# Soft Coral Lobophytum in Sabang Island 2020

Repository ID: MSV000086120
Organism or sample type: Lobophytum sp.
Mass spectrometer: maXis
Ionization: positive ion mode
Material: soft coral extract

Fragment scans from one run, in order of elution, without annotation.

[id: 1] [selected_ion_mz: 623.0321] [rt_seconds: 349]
623.0314	100.0
558.0148	27.0
541.0071	10.0
540.0035	86.1
478.9842	4.0
477.9847	31.1
475.9883	15.8
457.9751	4.0
455.9820	15.2
415.9651	8.5
413.9709	12.6
393.9627	16.9
351.9506	7.0
331.9434	7.9
289.9305	4.8
269.9230	4.2
252.9708	6.3
154.9850	6.5

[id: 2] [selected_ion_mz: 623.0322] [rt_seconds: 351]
623.0314	100.0
558.0133	22.3
541.0081	7.7
540.0036	84.5
477.9840	32.8
475.9899	16.1
457.9767	5.3
455.9803	15.4
415.9644	11.1
413.9694	7.7
395.9600	4.1
393.9641	17.6
351.9511	7.7
333.9404	4.2
331.9425	7.6
325.2026	3.6
289.9285	5.2
154.9849	3.9

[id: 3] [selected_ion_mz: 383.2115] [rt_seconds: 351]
383.2112	100.0
381.1942	8.0
341.2036	8.7
340.1856	6.5
339.1875	5.9
327.2177	5.5
325.2031	9.4
323.1836	5.0
275.1392	4.9
229.1001	5.0
183.0958	5.2
161.0705	5.6
157.0803	7.0
155.0603	7.2
143.0589	6.4
135.0886	7.1
121.0714	5.9
119.0565	8.8

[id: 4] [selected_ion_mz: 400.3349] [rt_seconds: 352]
400.3341	95.8
342.2603	4.2
341.2588	21.8
339.2162	3.4
257.2307	2.1
239.2203	7.7
159.0919	2.5
151.0870	2.2
145.0764	3.4
144.0758	17.5
143.0605	2.0
131.0591	2.0
123.0894	1.9
109.0713	2.1
107.0534	2.6
95.0519	2.8
85.9974	3.3
84.9938	100.0

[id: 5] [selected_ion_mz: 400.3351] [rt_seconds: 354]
400.3346	71.6
342.2626	2.5
341.2581	17.7
339.2191	2.3
239.2199	5.8
159.0926	2.4
147.0905	1.7
145.0765	2.1
144.0756	15.8
133.0730	1.8
121.0727	1.2
119.0575	1.4
109.0701	2.1
107.0545	2.9
95.0520	2.8
85.9974	5.2
85.0681	1.1
84.9938	100.0

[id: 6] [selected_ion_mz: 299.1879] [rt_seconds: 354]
197.1122	39.6
175.0892	34.8
171.0929	49.0
163.0871	46.9
161.0705	57.1
159.0925	58.2
157.0772	52.1
149.0713	79.3
147.0903	63.6
145.0750	98.1
133.0736	59.0
131.0579	51.6
121.0720	61.7
119.0563	100.0
109.0711	38.5
107.0537	57.5
105.0376	53.5
93.0369	59.0

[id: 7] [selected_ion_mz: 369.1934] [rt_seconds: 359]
369.1937	100.0
327.2177	12.2
325.2046	10.1
309.2123	9.5
185.1097	19.7
183.0940	22.1
173.1104	14.0
159.0948	23.2
157.0773	14.3
147.0932	11.2
145.0738	44.5
143.0573	17.1
135.0889	16.0
133.0737	10.8
121.0702	17.6
121.0361	10.4
119.0572	19.5
107.0533	19.0

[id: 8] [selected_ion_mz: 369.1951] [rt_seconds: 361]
369.1960	100.0
326.3304	18.1
309.2047	9.0
296.3174	23.7
225.1488	12.2
213.0648	11.1
185.1116	9.1
173.0707	10.3
171.0912	9.5
159.0925	12.9
147.0907	10.2
145.0740	12.9
143.0591	10.0
133.0719	10.7
131.0585	19.2
121.0723	11.9
119.0574	20.9
109.0330	9.7

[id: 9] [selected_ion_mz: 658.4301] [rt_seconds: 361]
658.4321	100.0
656.4025	12.7
655.4029	19.5
372.2469	10.2
359.2465	14.0
357.1950	11.2
355.2177	15.2
355.1812	19.8
343.2115	25.8
342.2054	10.9
341.1985	52.9
340.1864	15.9
339.1839	56.9
325.2016	35.3
314.0905	19.3
252.1292	49.7
132.0731	18.1
104.0754	36.9

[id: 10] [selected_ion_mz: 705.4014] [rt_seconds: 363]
705.3991	100.0
703.3822	59.9
702.3757	20.7
418.2687	20.6
389.1889	21.7
387.2408	19.6
387.2009	40.8
387.1753	35.2
373.1888	37.0
371.1721	54.5
358.2048	20.4
357.1925	44.8
356.1827	26.0
355.2157	25.9
355.1810	22.3
354.1682	23.6
343.1797	27.7
341.1958	25.3

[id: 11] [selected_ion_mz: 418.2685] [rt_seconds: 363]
418.2685	100.0
403.2448	3.9
356.2781	1.6
355.2713	9.7
354.2670	45.1
287.2076	1.0
286.1998	2.8
281.1291	0.9
219.1387	7.0
218.1333	23.7
212.0510	1.3
204.1140	0.9
198.0342	1.4
171.0096	1.4
155.9845	1.4
150.0636	6.7
136.0462	2.9
109.0194	1.4

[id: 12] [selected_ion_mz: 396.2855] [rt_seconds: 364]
333.2880	17.7
332.2845	100.0
276.2177	6.9
264.2166	17.0
250.2003	8.2
236.1835	4.2
222.1673	4.2
208.1501	18.8
196.1498	20.7
182.1340	4.3
149.1086	3.9
137.1059	5.3
123.0886	21.0
121.0720	5.1
109.0692	7.6
108.0170	44.5
95.0532	10.3
81.0341	8.0
